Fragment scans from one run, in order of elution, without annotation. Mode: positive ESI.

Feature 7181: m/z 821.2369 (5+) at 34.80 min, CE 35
613.6441 (8) 655.1549 (14) 660.9123 (36) 661.5363 (10) 670.1653 (11) 690.7104 (10)
699.6241 (14) 710.0760 (9) 713.3956 (41) 714.1183 (30) 749.1528 (58) 750.0042 (12)
755.9145 (15) 756.6483 (21) 791.5190 (8) 805.7211 (11) 806.4868 (10) 850.1121 (41)
851.0264 (11) 906.6487 (21) 938.6009 (12) 942.2740 (10) 988.2070 (34) 988.9243 (15)
990.5132 (16) 991.2850 (17) 996.8013 (9) 1061.2822 (57) 1062.0278 (96) 1062.9075 (12)
1145.3347 (71) 1146.2008 (100) 1147.1725 (10) 1202.2023 (20) 1203.1537 (10) 1237.6863 (15)

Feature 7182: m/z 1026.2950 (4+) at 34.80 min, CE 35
790.1974 (5) 804.1511 (6) 853.3855 (12) 881.8470 (7) 882.6583 (6) 904.2450 (5)
929.8807 (7) 932.5424 (16) 938.1481 (12) 939.0496 (14) 964.5820 (8) 965.5914 (5)
968.8644 (31) 988.0714 (24) 988.9601 (4) 990.3792 (24) 991.1422 (20) 992.5532 (22)
997.1143 (100) 1005.8662 (6) 1055.4695 (5) 1061.8833 (5) 1064.5045 (14) 1113.7666 (15)
1114.6396 (5) 1145.6484 (7) 1198.9507 (24) 1237.4614 (5) 1248.2222 (5) 1248.9083 (5)
1304.8516 (6) 1353.0575 (5) 1353.7129 (5) 1380.4604 (5) 1396.3303 (5) 1432.9744 (5)

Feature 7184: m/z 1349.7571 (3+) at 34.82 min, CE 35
489.0560 (3) 652.0608 (19) 653.1744 (3) 764.6552 (2) 765.3033 (9) 766.2380 (3)
1064.5493 (3) 1078.1562 (4) 1095.3435 (4) 1133.0388 (10) 1187.2797 (2) 1199.0792 (7)
1403.3441 (12) 1476.6228 (21) 1477.2816 (13) 1550.0957 (4) 1550.8168 (3) 1593.6987 (2)
1633.3016 (2) 1642.2646 (100) 1642.8954 (74) 1644.0317 (5) 1699.1804 (12) 1780.6786 (2)

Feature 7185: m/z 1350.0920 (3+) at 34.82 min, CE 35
578.5095 (4) 624.1202 (6) 651.9463 (11) 765.0383 (6) 1132.8093 (8) 1243.8147 (2)
1274.2429 (4) 1285.9264 (4) 1476.5804 (16) 1549.4519 (2) 1642.4114 (100) 1643.6925 (4)
1698.7875 (8) 1735.8787 (4) 1780.2225 (4) 1992.5453 (2)

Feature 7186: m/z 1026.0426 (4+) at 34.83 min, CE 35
488.9857 (7) 789.8400 (10) 803.5638 (7) 804.4945 (7) 853.2191 (12) 881.9740 (13)
882.9622 (9) 903.0615 (10) 923.4949 (12) 932.9198 (9) 938.6606 (24) 964.8806 (14)
968.8940 (64) 987.8730 (16) 988.4774 (22) 990.3231 (21) 991.1781 (34) 992.4935 (43)
996.9933 (100) 997.6412 (28) 1006.3042 (8) 1055.7277 (9) 1061.4664 (10) 1062.4888 (6)
1064.2537 (22) 1113.8093 (15) 1114.7643 (6) 1145.8342 (7) 1170.9418 (6) 1198.8885 (20)
1199.8979 (14) 1237.6727 (11) 1238.4855 (7) 1353.5820 (11) 1354.4437 (11) 1380.8270 (10)

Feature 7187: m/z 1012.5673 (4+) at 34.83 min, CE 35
489.0721 (4) 652.2144 (10) 740.7371 (3) 765.0849 (18) 826.3528 (3) 902.4850 (7)
918.8523 (2) 935.8192 (7) 936.7043 (3) 961.3147 (3) 984.6429 (14) 990.7358 (4)
1057.3511 (3) 1058.3030 (2) 1064.2261 (18) 1065.0248 (4) 1095.0811 (100) 1096.3726 (4)
1097.8076 (5) 1113.6409 (5) 1132.9470 (23) 1156.4297 (3) 1186.9673 (13) 1198.6259 (7)
1243.4069 (5) 1353.1552 (3)

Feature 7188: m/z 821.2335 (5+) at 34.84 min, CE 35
613.4349 (5) 655.0980 (11) 661.0231 (25) 661.8553 (7) 670.1239 (14) 690.5995 (7)
699.6339 (16) 713.7012 (50) 714.4555 (10) 746.8270 (5) 748.9155 (43) 749.6307 (31)
756.1423 (40) 757.1575 (7) 763.6998 (7) 791.7578 (11) 806.1255 (14) 850.1506 (27)
850.9897 (6) 906.5333 (14) 907.2497 (8) 938.5251 (10) 987.7243 (22) 988.5181 (38)
990.4920 (15) 991.2573 (22) 996.8710 (6) 1061.2694 (64) 1062.0383 (82) 1063.1099 (6)
1144.6765 (8) 1145.4207 (71) 1146.2156 (100) 1147.0486 (24) 1202.2966 (21) 1237.7572 (18)

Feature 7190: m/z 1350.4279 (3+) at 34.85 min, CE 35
488.9216 (3) 652.0321 (10) 765.1985 (6) 1095.2751 (3) 1133.0205 (4) 1198.8677 (4)
1403.2015 (7) 1476.4771 (21) 1641.5858 (7) 1642.2826 (100) 1698.6379 (5) 1699.3497 (2)

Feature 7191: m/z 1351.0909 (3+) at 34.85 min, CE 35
489.1161 (3) 652.0352 (8) 653.1621 (3) 765.0569 (5) 765.9297 (3) 1078.2244 (3)
1095.6196 (3) 1133.1873 (6) 1198.9146 (3) 1199.7725 (3) 1403.1796 (3) 1476.7888 (15)
1477.4835 (8) 1594.0045 (3) 1641.8873 (8) 1642.8340 (100) 1699.0702 (8) 1699.8903 (3)

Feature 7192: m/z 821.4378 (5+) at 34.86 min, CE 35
613.4109 (9) 614.1782 (7) 655.0099 (12) 660.9559 (25) 670.1905 (12) 690.8018 (6)
699.6324 (13) 713.3959 (37) 714.1868 (27) 740.6112 (7) 747.1627 (8) 749.1194 (70)
750.0971 (10) 756.1737 (32) 757.1693 (6) 791.7845 (9) 801.5926 (7) 805.5018 (9)
850.0912 (36) 851.0020 (8) 906.8118 (23) 987.6951 (21) 988.5533 (30) 990.7736 (27)
991.6832 (14) 1060.7578 (8) 1061.6443 (88) 1062.3884 (24) 1063.1656 (8) 1145.3284 (58)
1146.1876 (100) 1147.0734 (24) 1202.0846 (19) 1202.9958 (12) 1237.5834 (16) 1238.5211 (15)

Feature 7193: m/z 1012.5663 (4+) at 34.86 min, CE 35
488.9615 (2) 652.0183 (9) 653.0107 (2) 765.1107 (21) 766.2284 (4) 902.7148 (4)
935.7999 (3) 961.7698 (2) 964.5114 (3) 984.7845 (9) 990.5422 (4) 1064.0808 (11)
1064.7186 (3) 1095.0476 (100) 1096.3889 (4) 1097.3218 (5) 1113.7173 (7) 1132.7487 (34)
1187.0503 (12) 1198.6458 (8) 1199.4613 (3) 1353.2817 (6)

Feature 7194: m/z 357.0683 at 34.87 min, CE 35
267.1462 (3) 268.0338 (8) 269.1223 (9) 284.9451 (100) 311.1533 (2) 312.0891 (4)
315.9004 (2) 324.8661 (86) 325.7717 (6) 338.2823 (6) 339.3341 (10) 341.0823 (2)

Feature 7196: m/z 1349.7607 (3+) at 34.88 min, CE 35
489.0335 (3) 652.0518 (8) 652.9922 (4) 765.0270 (4) 1095.2930 (3) 1132.5929 (7)
1199.1572 (2) 1402.7490 (3) 1403.4434 (6) 1476.1964 (5) 1476.8367 (13) 1641.5453 (3)
1642.2804 (100) 1643.7592 (3) 1698.8073 (10)

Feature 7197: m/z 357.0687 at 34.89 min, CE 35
267.0397 (2) 268.0783 (5) 269.1349 (9) 284.9269 (100) 324.8927 (77) 339.3009 (7)
340.9430 (2)

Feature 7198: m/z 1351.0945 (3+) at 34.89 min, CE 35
488.9736 (4) 652.0345 (8) 653.1288 (3) 765.0267 (6) 766.1198 (3) 1078.1378 (2)
1095.4778 (3) 1133.1996 (6) 1199.4163 (5) 1403.2594 (4) 1404.0123 (4) 1476.3320 (5)
1477.1111 (19) 1593.6201 (2) 1642.1112 (20) 1642.8798 (100) 1644.3077 (3) 1699.0704 (8)
1699.9222 (3)

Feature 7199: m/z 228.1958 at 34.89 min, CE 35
95.0813 (4) 129.1206 (2) 133.1246 (2) 175.2191 (56) 193.1133 (100) 210.2191 (44)
211.1379 (70)

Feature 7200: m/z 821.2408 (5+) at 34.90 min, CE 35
604.8670 (9) 613.6843 (9) 655.0987 (8) 661.0325 (28) 670.2455 (13) 699.4124 (12)
700.0281 (8) 710.0184 (9) 713.6204 (53) 714.6739 (9) 740.0555 (11) 747.1430 (7)
749.2732 (62) 750.0824 (9) 756.2230 (36) 791.6390 (8) 805.8141 (11) 850.1702 (33)
851.0830 (13) 906.4284 (13) 907.2379 (22) 938.4443 (9) 942.0528 (11) 988.1240 (43)
989.0681 (11) 990.8340 (23) 991.6290 (9) 1061.6138 (100) 1062.5363 (46) 1145.3484 (83)
1146.1984 (82) 1147.0024 (35) 1201.7292 (9) 1202.7792 (16) 1237.7795 (19) 1238.7070 (8)

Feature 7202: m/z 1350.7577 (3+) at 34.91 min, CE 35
489.1140 (2) 652.0368 (13) 652.9294 (6) 765.1589 (10) 1064.6057 (2) 1078.2512 (2)
1095.3948 (5) 1133.0413 (5) 1198.8401 (7) 1402.6593 (3) 1403.2822 (7) 1476.6112 (18)
1477.3376 (13) 1633.3044 (3) 1642.3108 (100) 1642.9854 (29) 1643.8658 (4) 1698.7191 (7)
1699.3937 (6)

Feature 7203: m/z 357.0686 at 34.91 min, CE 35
234.8493 (2) 266.8778 (4) 268.0229 (5) 269.0827 (7) 284.9495 (100) 324.8834 (77)
338.3383 (4) 339.1659 (8)

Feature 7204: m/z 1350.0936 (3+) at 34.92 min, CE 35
651.8974 (26) 1056.5327 (9) 1113.5387 (28) 1133.1356 (57) 1633.2268 (27) 1641.9775 (100)
1643.5625 (31) 1698.5511 (15)

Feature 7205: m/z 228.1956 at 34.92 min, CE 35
95.0738 (4) 97.0489 (4) 109.1331 (4) 129.0539 (2) 133.1438 (3) 175.1480 (59)
193.0971 (100) 210.1932 (48) 211.1123 (69)

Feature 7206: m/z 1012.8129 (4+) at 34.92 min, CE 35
489.0977 (5) 652.0446 (12) 653.1353 (4) 765.1254 (21) 766.1823 (6) 887.3463 (2)
902.9753 (4) 935.7283 (6) 984.7457 (15) 990.6080 (3) 991.3289 (3) 1063.9521 (6)
1064.7170 (8) 1095.2533 (100) 1113.6016 (2) 1114.2053 (3) 1132.9648 (25) 1187.2325 (16)
1198.8959 (6) 1199.6935 (3) 1224.9344 (2) 1353.7396 (8)

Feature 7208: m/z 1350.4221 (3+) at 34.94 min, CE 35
489.1645 (2) 652.0665 (9) 765.1675 (6) 1064.6381 (2) 1132.9478 (5) 1199.3235 (7)
1286.5828 (2) 1402.9913 (9) 1403.9274 (3) 1476.7471 (30) 1550.5592 (3) 1641.8823 (21)
1642.5931 (100) 1643.7931 (3) 1699.0095 (12) 1780.5319 (3)

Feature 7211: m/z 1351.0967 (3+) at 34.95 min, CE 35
488.9761 (6) 652.0703 (9) 653.1370 (3) 765.0823 (7) 766.0953 (3) 1095.5465 (5)
1133.2388 (8) 1198.9484 (3) 1403.4862 (7) 1476.1310 (3) 1477.0612 (20) 1477.9950 (2)
1550.6970 (2) 1641.8168 (6) 1642.6821 (100) 1643.4720 (28) 1699.2743 (8) 1700.0304 (3)
1780.8376 (2)

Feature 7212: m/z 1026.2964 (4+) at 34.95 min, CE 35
789.9049 (11) 803.6260 (5) 844.3767 (5) 853.5874 (10) 854.5465 (5) 882.1415 (16)
902.6487 (8) 904.4181 (9) 931.9675 (5) 932.7278 (7) 938.3071 (22) 939.4149 (7)
964.5083 (6) 965.5146 (5) 968.4841 (16) 969.1187 (9) 979.1615 (5) 988.0889 (16)
988.9954 (5) 990.3779 (25) 991.2979 (24) 992.6394 (43) 996.9792 (100) 998.1869 (5)
1061.7429 (5) 1064.3009 (10) 1113.6749 (16) 1114.5681 (9) 1140.2209 (6) 1145.9673 (7)
1170.2180 (6) 1198.8287 (18) 1199.5872 (6) 1248.1101 (5) 1353.9950 (7) 1396.5382 (6)

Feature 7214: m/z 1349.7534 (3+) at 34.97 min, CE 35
489.0363 (4) 652.1376 (11) 765.1282 (8) 1095.1097 (5) 1132.8601 (5) 1198.6731 (4)
1402.6583 (4) 1403.2755 (3) 1476.6136 (23) 1550.0397 (4) 1641.8381 (22) 1642.4474 (100)
1643.6635 (2) 1698.9464 (12) 1780.4073 (2) 1980.1106 (2)

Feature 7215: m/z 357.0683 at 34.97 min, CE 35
267.0287 (3) 268.1105 (8) 269.0540 (9) 284.9406 (100) 287.0357 (2) 310.9189 (3)
312.0173 (3) 324.8679 (58) 326.0322 (2) 339.2661 (8) 347.1549 (2)

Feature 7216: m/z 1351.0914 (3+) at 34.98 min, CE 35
488.9213 (3) 652.0109 (6) 653.0657 (2) 765.1022 (5) 1095.3000 (4) 1133.1910 (4)
1198.9219 (3) 1403.2137 (4) 1476.5026 (7) 1477.2611 (11) 1594.3291 (2) 1641.9353 (10)
1642.8185 (100) 1698.7744 (5) 1699.5004 (9)

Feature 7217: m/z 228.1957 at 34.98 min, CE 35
95.0461 (5) 97.0588 (3) 109.0481 (4) 129.1460 (3) 133.0613 (2) 151.1726 (4)
175.1517 (63) 193.0854 (100) 210.1987 (50) 211.1245 (76)

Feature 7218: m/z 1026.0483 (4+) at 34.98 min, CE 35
651.9970 (6) 789.6613 (6) 804.5383 (5) 844.5967 (5) 853.6868 (9) 881.9325 (10)
902.6459 (5) 932.1060 (5) 938.3434 (14) 939.0885 (8) 948.7708 (5) 964.6328 (12)
968.5797 (17) 969.2117 (19) 981.7291 (7) 982.7847 (6) 987.9678 (22) 988.9060 (10)
990.4081 (25) 991.2052 (20) 992.5349 (33) 997.0493 (100) 1006.1438 (5) 1061.8081 (8)
1064.0647 (8) 1064.6885 (7) 1113.7634 (14) 1114.7970 (6) 1145.4612 (6) 1170.3628 (6)
1190.0049 (5) 1198.8708 (27) 1199.6519 (9) 1248.2734 (5) 1353.6156 (7) 1354.3761 (6)

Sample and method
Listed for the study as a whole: Allium tuberosum, Allium fistulosum x Allium tuberosum, Allium fistulosum, blank sample
Acquired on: LTQ-FT (Thermo Fisher Scientific)
Run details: organism: Allium fistulosum; cultivar: Nissatonegi; tissue: leaf
Project: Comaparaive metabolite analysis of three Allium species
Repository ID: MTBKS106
